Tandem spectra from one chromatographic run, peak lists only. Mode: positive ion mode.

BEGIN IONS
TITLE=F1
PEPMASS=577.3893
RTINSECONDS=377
290.107 3
314.848 2
327.193 2
332.055 2
335.235 2
337.108 3
457.442 2
487.572 3
519.347 2
526.185 2
533.106 2
575.313 3
575.368 11
577.392 100
END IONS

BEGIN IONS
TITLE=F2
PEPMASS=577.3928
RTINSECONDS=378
202.179 2
277.029 3
282.177 2
287.089 4
339.961 2
340.057 2
367.180 3
451.075 4
517.046 2
521.627 2
547.117 2
572.812 2
575.379 14
577.390 100
END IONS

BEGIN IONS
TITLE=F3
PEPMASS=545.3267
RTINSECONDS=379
285.078 12
290.886 8
297.155 11
314.189 17
327.823 9
369.911 8
392.929 8
401.116 10
465.036 19
502.190 7
526.207 14
543.327 11
543.782 11
545.328 100
END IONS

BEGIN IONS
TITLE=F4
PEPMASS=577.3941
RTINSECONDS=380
81.068 4
125.073 4
133.100 6
166.123 4
261.220 6
335.262 5
341.206 3
386.022 5
512.751 3
541.348 3
559.367 3
574.834 4
575.381 18
577.395 100
END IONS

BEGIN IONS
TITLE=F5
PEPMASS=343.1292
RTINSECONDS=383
235.040 6
276.042 11
318.189 6
341.111 8
341.217 11
343.129 100
END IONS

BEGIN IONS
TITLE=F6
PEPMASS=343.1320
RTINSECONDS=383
89.059 7
91.051 6
123.063 6
151.114 8
193.107 9
199.078 7
229.912 7
252.084 7
300.071 8
317.174 6
318.172 9
334.111 7
341.234 12
343.127 100
END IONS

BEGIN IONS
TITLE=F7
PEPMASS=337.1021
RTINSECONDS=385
117.023 9
121.063 8
249.143 7
280.070 13
299.169 5
301.935 9
311.079 12
335.199 8
335.223 11
337.103 100
END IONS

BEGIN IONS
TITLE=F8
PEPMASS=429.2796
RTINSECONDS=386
135.070 8
157.094 6
159.082 10
177.017 3
240.994 4
277.185 11
287.993 3
314.216 3
340.056 7
410.190 7
426.745 3
429.284 100
END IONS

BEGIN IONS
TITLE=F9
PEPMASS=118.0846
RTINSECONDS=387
114.547 11
116.436 6
118.086 100
END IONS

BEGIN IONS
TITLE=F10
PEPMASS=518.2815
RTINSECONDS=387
105.068 45
121.062 14
147.110 14
155.106 12
166.093 23
210.114 24
313.190 12
391.138 13
464.220 18
507.783 21
515.273 12
515.785 13
516.292 14
518.276 100
END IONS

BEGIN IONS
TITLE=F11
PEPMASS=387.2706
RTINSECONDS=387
145.024 6
177.106 9
188.925 8
217.008 7
258.980 8
273.070 6
297.040 8
313.061 6
346.158 11
356.070 6
358.064 6
377.693 7
385.266 7
387.271 100
END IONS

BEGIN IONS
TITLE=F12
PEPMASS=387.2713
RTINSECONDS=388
133.086 6
175.107 5
211.051 7
242.281 4
289.129 5
291.190 5
293.203 4
314.931 5
317.101 5
347.157 5
371.161 5
372.243 4
385.251 18
387.272 100
END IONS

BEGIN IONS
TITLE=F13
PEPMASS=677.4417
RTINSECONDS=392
95.045 3
175.131 3
269.124 3
371.238 4
378.124 3
423.175 4
445.283 3
483.156 3
503.311 5
621.440 3
630.362 3
631.028 4
675.432 14
677.441 100
END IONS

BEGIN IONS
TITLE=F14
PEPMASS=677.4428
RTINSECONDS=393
175.141 3
200.129 2
200.995 2
235.102 2
260.981 2
275.202 3
387.066 3
416.125 2
424.217 2
429.043 2
640.460 2
674.336 2
675.439 9
677.443 100
END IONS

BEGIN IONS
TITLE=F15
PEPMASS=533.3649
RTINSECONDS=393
212.100 11
215.127 10
223.008 15
295.119 13
303.154 9
364.055 12
391.156 10
462.949 10
468.034 11
476.141 9
499.989 10
530.251 8
531.220 8
533.369 100
END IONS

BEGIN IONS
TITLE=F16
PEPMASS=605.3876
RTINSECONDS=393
147.040 10
156.112 8
160.924 6
173.047 6
216.018 9
323.146 6
370.721 9
373.126 6
447.108 7
467.129 8
517.100 6
529.327 6
594.729 8
605.383 100
END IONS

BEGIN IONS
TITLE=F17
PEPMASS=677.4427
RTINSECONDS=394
176.034 2
241.129 2
267.975 2
275.844 3
287.065 2
289.048 2
315.068 2
392.145 2
416.112 2
428.173 2
472.984 2
561.107 2
675.426 4
677.444 100
END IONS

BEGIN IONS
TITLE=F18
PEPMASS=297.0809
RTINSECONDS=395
190.999 10
207.038 13
225.041 26
227.021 11
229.013 9
248.988 19
265.019 23
266.997 65
267.991 9
268.994 17
281.049 53
282.054 20
283.029 100
284.028 14
END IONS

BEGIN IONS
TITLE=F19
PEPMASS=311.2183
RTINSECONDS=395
94.037 15
95.037 11
107.040 15
125.059 11
126.031 14
191.002 19
209.011 45
212.098 29
223.066 30
223.131 29
225.038 100
227.017 13
228.996 18
299.066 17
END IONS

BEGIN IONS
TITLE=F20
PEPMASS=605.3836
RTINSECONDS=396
213.101 7
268.973 6
305.938 8
313.161 9
313.273 8
317.175 7
387.235 6
404.031 8
407.185 6
416.059 8
429.821 7
448.240 6
603.401 11
605.386 100
END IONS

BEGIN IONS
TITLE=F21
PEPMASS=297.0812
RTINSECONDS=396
209.010 14
225.042 58
226.039 10
227.023 11
248.989 21
265.020 31
266.997 82
267.998 12
281.049 86
282.048 21
283.029 100
284.029 20
285.026 15
297.078 15
END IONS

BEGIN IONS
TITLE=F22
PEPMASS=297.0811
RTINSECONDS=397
190.999 16
209.007 25
225.042 60
227.019 17
248.989 16
265.017 37
266.998 96
267.998 13
281.050 55
282.054 24
283.030 100
284.026 18
285.025 16
297.078 17
END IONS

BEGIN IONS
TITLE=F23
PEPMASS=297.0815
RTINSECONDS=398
205.987 13
207.029 15
223.015 17
223.062 24
225.042 38
227.018 17
248.989 15
265.015 48
266.997 69
267.998 14
281.048 100
282.056 34
283.029 99
284.031 32
END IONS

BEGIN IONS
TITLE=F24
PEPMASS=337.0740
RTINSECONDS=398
110.973 2
155.039 4
164.043 5
195.031 7
225.067 3
239.170 4
258.099 4
301.052 3
304.056 3
311.308 3
335.215 2
337.075 100
END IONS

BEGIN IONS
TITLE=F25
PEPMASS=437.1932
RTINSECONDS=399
99.048 9
101.064 8
115.076 8
147.048 8
199.138 8
245.089 9
275.986 9
312.960 8
385.133 9
404.086 8
406.432 9
418.287 10
432.224 8
437.193 100
END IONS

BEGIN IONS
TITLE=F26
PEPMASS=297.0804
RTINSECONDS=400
81.025 37
133.065 44
161.002 24
193.149 24
223.057 30
225.039 56
226.038 24
227.026 29
252.865 26
265.025 30
267.000 56
268.075 24
281.050 78
283.029 100
END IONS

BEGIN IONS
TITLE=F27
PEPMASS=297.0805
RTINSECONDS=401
133.087 29
143.092 23
195.050 36
197.944 24
199.007 22
205.979 22
207.036 35
219.028 23
229.000 33
234.081 29
266.991 33
270.991 26
281.053 100
283.032 69
END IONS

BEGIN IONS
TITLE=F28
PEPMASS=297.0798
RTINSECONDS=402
138.062 52
143.093 52
158.967 56
164.075 49
214.913 54
225.045 93
243.111 51
246.081 57
261.139 52
266.025 49
269.008 49
278.147 61
281.055 100
283.097 52
END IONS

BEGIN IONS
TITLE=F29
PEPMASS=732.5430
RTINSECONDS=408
93.061 21
117.087 72
176.134 28
291.211 33
338.062 26
349.258 33
437.080 21
491.137 22
543.441 22
580.978 24
622.311 28
680.455 30
715.535 29
732.544 100
END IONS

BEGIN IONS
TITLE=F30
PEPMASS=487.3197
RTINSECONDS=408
161.131 7
274.165 7
311.208 6
327.088 10
357.137 7
383.713 6
413.385 6
435.170 8
444.157 7
461.175 9
462.127 6
467.371 7
485.326 11
487.322 100
END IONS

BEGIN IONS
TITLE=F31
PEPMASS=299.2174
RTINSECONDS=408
182.125 12
209.186 12
266.997 14
282.042 13
283.036 9
299.217 100
END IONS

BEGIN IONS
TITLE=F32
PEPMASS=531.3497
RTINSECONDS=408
234.201 7
235.952 11
242.111 7
321.245 8
326.153 10
340.653 7
387.134 7
393.235 8
405.224 7
423.174 9
435.000 7
498.513 11
528.105 7
531.349 100
END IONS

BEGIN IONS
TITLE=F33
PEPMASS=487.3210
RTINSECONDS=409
101.093 6
131.064 6
196.036 7
245.934 6
258.998 7
286.995 6
331.104 9
387.153 7
417.171 14
417.204 9
421.122 6
426.151 7
445.127 6
487.327 100
END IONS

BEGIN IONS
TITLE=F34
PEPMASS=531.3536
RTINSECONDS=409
133.085 9
167.139 9
228.053 12
241.990 13
270.913 11
357.145 10
361.136 13
405.167 11
406.290 10
437.162 9
504.860 10
529.322 10
529.738 15
531.350 100
END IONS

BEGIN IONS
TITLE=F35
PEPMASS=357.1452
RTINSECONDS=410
92.064 13
162.136 13
171.131 13
189.083 12
197.081 12
233.162 17
253.021 11
269.061 13
292.956 12
315.167 11
355.184 13
355.247 13
355.288 15
357.145 100
END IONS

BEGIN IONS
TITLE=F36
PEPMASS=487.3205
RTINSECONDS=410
89.060 11
123.042 8
209.111 11
286.091 8
312.155 13
319.901 11
356.156 11
399.145 6
428.146 8
442.158 6
444.151 19
482.191 8
485.311 12
487.321 100
END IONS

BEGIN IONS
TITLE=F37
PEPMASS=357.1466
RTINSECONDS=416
131.083 8
145.115 12
164.974 6
221.937 7
239.136 7
245.222 8
265.177 7
292.950 6
314.179 7
333.204 12
333.856 6
355.230 7
355.269 6
357.147 100
END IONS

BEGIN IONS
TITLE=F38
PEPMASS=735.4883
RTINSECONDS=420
105.070 5
202.846 4
285.248 4
292.217 4
423.274 4
435.272 3
513.211 4
626.212 3
629.701 4
659.553 3
668.029 4
731.517 3
733.468 28
735.487 100
END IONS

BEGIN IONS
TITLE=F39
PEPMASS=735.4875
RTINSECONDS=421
153.048 3
277.140 4
280.022 2
291.181 4
400.128 2
512.686 3
551.493 3
645.521 4
681.799 3
683.146 3
732.573 3
733.465 22
733.508 8
735.489 100
END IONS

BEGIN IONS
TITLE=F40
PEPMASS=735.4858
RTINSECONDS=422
117.090 1
118.088 1
237.012 1
251.156 2
277.029 2
357.173 3
387.206 2
452.180 1
502.183 3
621.414 2
732.527 2
733.373 1
733.482 7
735.484 100
END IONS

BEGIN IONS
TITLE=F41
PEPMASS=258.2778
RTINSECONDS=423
188.107 5
245.095 5
249.099 7
258.281 100
END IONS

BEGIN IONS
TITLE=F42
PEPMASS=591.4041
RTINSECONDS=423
342.104 10
350.033 10
365.901 11
373.043 4
405.159 11
443.058 7
483.944 6
497.340 8
534.784 8
547.289 8
588.339 7
589.276 5
589.380 13
591.408 100
END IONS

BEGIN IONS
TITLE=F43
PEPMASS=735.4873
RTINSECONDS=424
173.042 2
205.063 2
208.141 2
259.048 3
301.025 2
312.292 3
389.250 2
622.300 2
686.368 3
687.338 2
709.277 2
732.470 2
733.472 3
735.489 100
END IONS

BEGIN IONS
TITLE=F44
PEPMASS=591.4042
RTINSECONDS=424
109.025 7
137.093 5
249.097 4
251.192 4
273.098 5
319.217 5
363.200 4
387.154 4
484.325 5
499.153 4
527.241 4
554.836 8
589.333 4
591.411 100
END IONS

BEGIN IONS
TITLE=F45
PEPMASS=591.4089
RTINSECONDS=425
171.101 6
316.005 5
453.540 8
460.304 5
482.214 5
513.218 6
541.084 6
588.401 9
589.363 9
591.409 100
END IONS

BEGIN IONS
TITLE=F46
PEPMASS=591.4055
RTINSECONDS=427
192.044 9
299.143 6
335.146 16
340.804 12
355.048 15
370.136 8
387.155 11
401.253 14
417.140 12
428.174 7
463.655 7
490.988 8
589.384 11
591.406 100
END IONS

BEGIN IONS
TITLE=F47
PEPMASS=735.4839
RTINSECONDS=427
167.101 3
173.118 5
230.062 5
274.921 4
465.544 5
514.431 5
579.339 3
633.610 3
643.784 4
692.209 4
694.328 5
696.009 5
733.506 4
735.491 100
END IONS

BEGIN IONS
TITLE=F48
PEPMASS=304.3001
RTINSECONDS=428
194.909 10
195.123 17
212.241 21
214.161 14
247.185 7
257.102 11
257.157 10
301.953 8
304.296 100
END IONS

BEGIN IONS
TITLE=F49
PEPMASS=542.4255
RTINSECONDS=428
117.085 76
175.134 42
176.142 54
220.022 40
233.178 48
287.007 40
292.211 56
321.936 58
485.210 46
498.504 86
505.006 46
525.396 66
539.372 54
542.426 100
END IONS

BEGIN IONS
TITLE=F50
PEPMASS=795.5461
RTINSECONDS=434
86.096 4
99.047 3
197.122 4
254.171 3
255.968 3
318.899 3
371.190 4
396.696 3
407.266 3
451.182 3
454.779 3
457.221 3
562.038 4
795.547 100
END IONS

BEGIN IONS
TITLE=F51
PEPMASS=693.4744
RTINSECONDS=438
248.129 6
248.928 5
312.283 5
346.221 5
366.449 5
380.077 4
397.276 4
419.182 5
442.164 5
563.399 5
569.143 6
637.437 5
691.417 5
693.483 100
END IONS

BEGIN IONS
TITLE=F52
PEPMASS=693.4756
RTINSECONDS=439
117.068 7
119.095 5
170.861 4
248.994 4
275.192 4
301.079 5
371.155 5
395.292 3
399.083 6
501.566 4
576.344 4
691.426 7
691.466 15
693.474 100
END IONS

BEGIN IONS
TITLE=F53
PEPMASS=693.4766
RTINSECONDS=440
155.106 3
291.185 5
309.176 3
432.148 4
460.782 4
463.232 3
555.179 3
619.214 3
639.378 3
690.475 3
690.762 3
691.397 4
691.459 22
693.478 100
END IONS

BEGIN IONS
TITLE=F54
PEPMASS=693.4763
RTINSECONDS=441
117.092 5
242.017 5
350.195 5
369.144 5
393.005 5
403.262 6
517.524 5
594.767 5
603.191 6
610.818 6
669.174 5
690.527 6
691.445 21
693.477 100
END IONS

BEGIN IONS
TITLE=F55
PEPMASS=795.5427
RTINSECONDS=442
90.060 10
193.074 6
221.123 5
240.983 5
337.094 7
453.155 6
476.104 10
570.151 6
607.384 7
733.433 6
791.507 9
792.287 9
792.516 12
795.539 100
END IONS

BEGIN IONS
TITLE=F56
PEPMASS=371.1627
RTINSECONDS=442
183.045 12
202.109 9
231.124 10
256.115 10
315.162 13
335.256 22
346.222 11
350.144 10
351.011 10
354.225 9
359.031 10
367.252 14
369.225 16
371.164 100
END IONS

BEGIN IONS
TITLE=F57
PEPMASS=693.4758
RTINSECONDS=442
164.980 5
183.012 6
233.171 4
255.207 5
277.107 5
362.954 6
371.161 6
372.158 8
403.243 5
419.201 5
669.346 5
669.875 5
691.461 16
693.477 100
END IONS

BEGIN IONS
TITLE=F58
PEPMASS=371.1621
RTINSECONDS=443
91.053 9
103.054 8
180.064 10
183.119 7
185.018 12
209.117 24
213.175 10
215.903 8
244.975 7
346.212 18
353.282 15
359.025 10
369.261 7
371.164 100
END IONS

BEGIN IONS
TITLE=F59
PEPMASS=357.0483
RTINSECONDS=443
83.085 33
119.067 32
133.098 44
148.012 39
155.009 32
211.071 32
225.057 36
263.238 53
339.275 47
341.035 39
342.974 42
342.999 83
343.991 32
355.237 100
END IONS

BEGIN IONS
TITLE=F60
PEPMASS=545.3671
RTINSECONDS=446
175.116 13
199.101 11
223.076 12
230.197 11
271.120 11
337.239 10
371.157 19
372.173 12
401.169 11
498.492 14
503.051 11
543.294 13
543.346 26
545.367 100
END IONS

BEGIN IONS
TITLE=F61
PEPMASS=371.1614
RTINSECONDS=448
91.051 7
102.088 6
269.910 6
314.071 7
325.958 8
331.923 7
345.212 9
369.170 5
369.194 8
369.234 6
371.165 100
END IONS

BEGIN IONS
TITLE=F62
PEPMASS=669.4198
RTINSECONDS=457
115.074 13
141.046 9
147.948 14
322.237 14
326.965 9
333.244 8
361.242 9
419.175 13
436.284 11
470.375 9
504.002 10
509.657 10
667.350 11
669.420 100
END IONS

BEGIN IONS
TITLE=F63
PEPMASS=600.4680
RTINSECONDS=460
101.057 100
101.088 39
175.133 45
200.984 33
229.138 40
233.172 47
332.219 41
473.219 35
482.140 36
487.315 35
489.450 43
574.754 43
597.342 56
600.475 55
END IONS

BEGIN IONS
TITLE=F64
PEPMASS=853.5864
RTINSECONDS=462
85.103 2
115.054 2
117.089 3
229.068 3
229.151 2
315.055 2
438.211 3
447.296 3
582.927 3
672.206 3
721.533 4
768.414 3
807.995 6
853.585 100
END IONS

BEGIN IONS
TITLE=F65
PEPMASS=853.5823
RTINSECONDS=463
117.092 2
290.216 1
291.031 2
316.973 2
335.219 2
437.180 2
447.236 2
560.193 1
719.301 2
725.695 1
751.975 2
807.999 9
827.242 2
853.583 100
END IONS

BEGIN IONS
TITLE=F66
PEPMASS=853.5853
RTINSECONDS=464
233.171 2
237.017 2
277.890 2
320.181 3
389.239 2
419.186 3
471.962 3
545.324 3
657.623 2
702.424 2
720.726 3
808.009 4
849.633 2
853.585 100
END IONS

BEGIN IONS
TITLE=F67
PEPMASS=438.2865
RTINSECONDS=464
107.085 15
123.120 13
128.037 8
173.050 11
173.106 11
203.109 11
251.098 11
278.153 14
311.266 9
335.178 13
336.174 8
354.157 9
379.186 12
438.285 100
END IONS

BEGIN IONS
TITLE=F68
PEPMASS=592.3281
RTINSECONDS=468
89.060 29
105.068 100
106.072 12
133.089 12
177.111 13
199.123 14
225.099 15
340.849 14
419.219 18
419.738 13
589.319 40
589.807 25
589.853 22
590.335 26
END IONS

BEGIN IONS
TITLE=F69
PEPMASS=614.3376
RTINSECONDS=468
89.062 12
105.068 43
109.106 11
121.066 19
133.087 15
166.086 11
257.066 12
298.681 12
489.321 12
519.252 12
533.336 12
611.865 14
612.351 13
614.331 100
END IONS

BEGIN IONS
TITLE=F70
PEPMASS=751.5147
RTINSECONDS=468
81.033 7
111.040 7
117.106 8
214.017 7
233.186 11
313.274 7
365.163 6
371.152 7
411.197 8
439.842 7
587.432 9
671.294 7
749.508 11
751.515 100
END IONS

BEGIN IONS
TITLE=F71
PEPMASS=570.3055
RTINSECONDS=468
105.069 73
133.087 11
144.078 7
146.092 7
151.001 7
155.103 9
225.126 13
375.195 8
469.334 7
544.937 8
552.309 7
567.296 34
568.312 7
570.307 100
END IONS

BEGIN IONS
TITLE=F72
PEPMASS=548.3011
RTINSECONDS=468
89.057 23
103.052 21
105.067 100
152.056 23
232.126 21
338.932 24
373.192 23
379.985 18
384.188 22
384.458 26
389.163 19
545.281 48
546.297 18
546.456 21
END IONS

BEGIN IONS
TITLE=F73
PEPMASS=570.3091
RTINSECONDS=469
87.044 4
105.068 14
177.111 4
262.104 3
344.691 3
374.950 3
477.776 3
546.291 3
562.224 3
567.231 3
567.299 13
567.826 6
568.333 12
570.308 100
END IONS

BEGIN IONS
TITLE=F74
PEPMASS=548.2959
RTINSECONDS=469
89.058 10
105.068 32
133.085 12
145.122 7
182.067 8
188.101 7
210.136 7
218.086 8
262.227 8
375.188 9
463.271 7
545.773 16
546.306 15
548.298 100
END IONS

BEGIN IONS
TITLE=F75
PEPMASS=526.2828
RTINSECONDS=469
89.058 41
105.068 45
141.068 11
174.072 12
191.098 13
225.126 20
233.073 21
275.151 15
391.202 21
405.090 11
507.256 13
515.297 15
523.275 28
526.283 100
END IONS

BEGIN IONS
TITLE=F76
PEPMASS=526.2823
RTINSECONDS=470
89.058 12
105.070 59
131.081 11
232.089 11
257.143 10
275.152 23
307.166 9
350.186 9
352.692 12
489.076 8
523.281 34
523.776 32
524.312 10
526.284 100
END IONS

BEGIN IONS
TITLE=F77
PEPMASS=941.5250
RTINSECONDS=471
193.159 6
373.199 6
507.282 8
522.469 6
523.784 6
567.573 8
611.315 7
635.106 6
639.406 5
878.009 6
879.515 5
937.588 9
938.582 6
941.521 100
END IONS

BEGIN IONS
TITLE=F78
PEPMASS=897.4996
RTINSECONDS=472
231.014 6
246.100 5
268.011 7
329.127 9
375.121 6
375.191 8
428.398 7
479.201 9
507.289 6
679.862 7
893.500 6
893.557 11
895.655 7
897.497 100
END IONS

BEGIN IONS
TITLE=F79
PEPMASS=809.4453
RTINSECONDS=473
135.090 8
140.048 8
227.129 11
257.151 8
345.200 8
379.090 9
402.219 10
449.084 10
549.124 8
579.045 8
701.008 9
796.952 8
805.496 8
809.443 100
END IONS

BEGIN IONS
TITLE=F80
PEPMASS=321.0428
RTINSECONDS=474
185.034 11
207.036 9
225.046 10
225.933 12
228.109 16
248.992 12
275.195 14
281.051 39
282.944 12
283.030 30
290.167 12
299.063 100
300.069 12
301.089 10
END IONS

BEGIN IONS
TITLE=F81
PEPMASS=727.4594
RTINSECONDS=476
117.089 5
271.146 7
323.143 5
331.185 6
333.205 5
337.100 5
342.200 5
375.198 11
381.230 5
445.763 5
463.253 9
684.152 6
723.508 6
727.452 100
END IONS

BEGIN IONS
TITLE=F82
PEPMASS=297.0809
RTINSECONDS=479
207.032 15
209.007 22
223.027 18
225.039 35
227.016 14
248.975 12
265.017 40
266.995 60
268.000 26
281.052 50
282.047 28
283.031 100
284.036 32
285.026 14
END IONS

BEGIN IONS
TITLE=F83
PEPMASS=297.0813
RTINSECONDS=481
81.070 19
121.103 19
123.114 25
137.125 16
210.993 16
225.043 47
227.021 17
229.001 16
252.010 18
266.997 52
281.049 100
282.053 19
283.030 90
285.010 31
END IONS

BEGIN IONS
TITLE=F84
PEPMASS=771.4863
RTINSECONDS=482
244.119 1
271.149 4
331.168 2
411.093 2
419.222 4
523.270 2
542.286 1
609.452 2
685.381 6
686.377 3
699.404 2
767.533 2
768.528 2
771.488 100
END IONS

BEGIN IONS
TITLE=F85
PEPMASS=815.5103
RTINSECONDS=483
199.093 2
243.121 3
271.150 4
291.219 2
375.194 2
435.219 3
463.250 2
464.253 3
567.290 3
729.402 11
730.398 4
811.565 3
812.556 2
815.514 100
END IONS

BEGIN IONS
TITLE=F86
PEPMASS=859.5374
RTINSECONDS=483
133.087 2
199.094 3
215.087 2
218.074 3
259.105 2
287.145 2
315.176 2
419.230 2
523.267 2
773.430 10
774.429 5
855.578 3
856.586 3
859.539 100
END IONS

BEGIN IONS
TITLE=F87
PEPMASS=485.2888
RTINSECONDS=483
85.104 5
89.059 8
144.083 6
226.120 4
232.120 4
262.132 5
337.269 5
363.190 4
408.206 5
474.796 4
482.280 27
482.784 32
483.274 6
485.290 100
END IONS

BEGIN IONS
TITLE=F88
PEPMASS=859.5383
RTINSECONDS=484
171.068 1
247.206 2
287.141 1
375.207 1
419.221 1
479.246 2
507.262 2
567.289 2
611.332 1
773.429 14
773.517 1
774.428 5
855.594 2
859.538 100
END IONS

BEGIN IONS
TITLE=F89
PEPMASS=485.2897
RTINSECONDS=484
85.099 6
89.058 7
121.066 9
133.086 8
144.079 5
189.049 5
240.112 5
243.122 5
359.206 5
474.811 9
482.283 28
482.783 10
483.283 9
485.288 100
END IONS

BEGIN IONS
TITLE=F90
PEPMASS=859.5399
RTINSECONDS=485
133.084 1
155.065 1
177.110 1
243.122 1
523.270 1
567.310 1
639.351 1
773.427 5
774.433 3
775.417 1
838.571 1
855.586 3
856.595 1
859.539 100
END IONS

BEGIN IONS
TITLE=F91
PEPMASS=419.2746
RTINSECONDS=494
83.008 3
121.069 4
127.036 5
183.040 11
190.950 4
285.887 6
293.247 5
295.136 3
332.898 6
359.201 4
390.062 6
416.741 5
417.252 4
419.276 100
END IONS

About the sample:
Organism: Citrus sinensis
Mass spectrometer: maXis 4G
Preparation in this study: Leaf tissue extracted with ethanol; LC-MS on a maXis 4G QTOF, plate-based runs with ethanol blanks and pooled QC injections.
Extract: ethanol
Strain: Valencia orange
Material: leaf
Study: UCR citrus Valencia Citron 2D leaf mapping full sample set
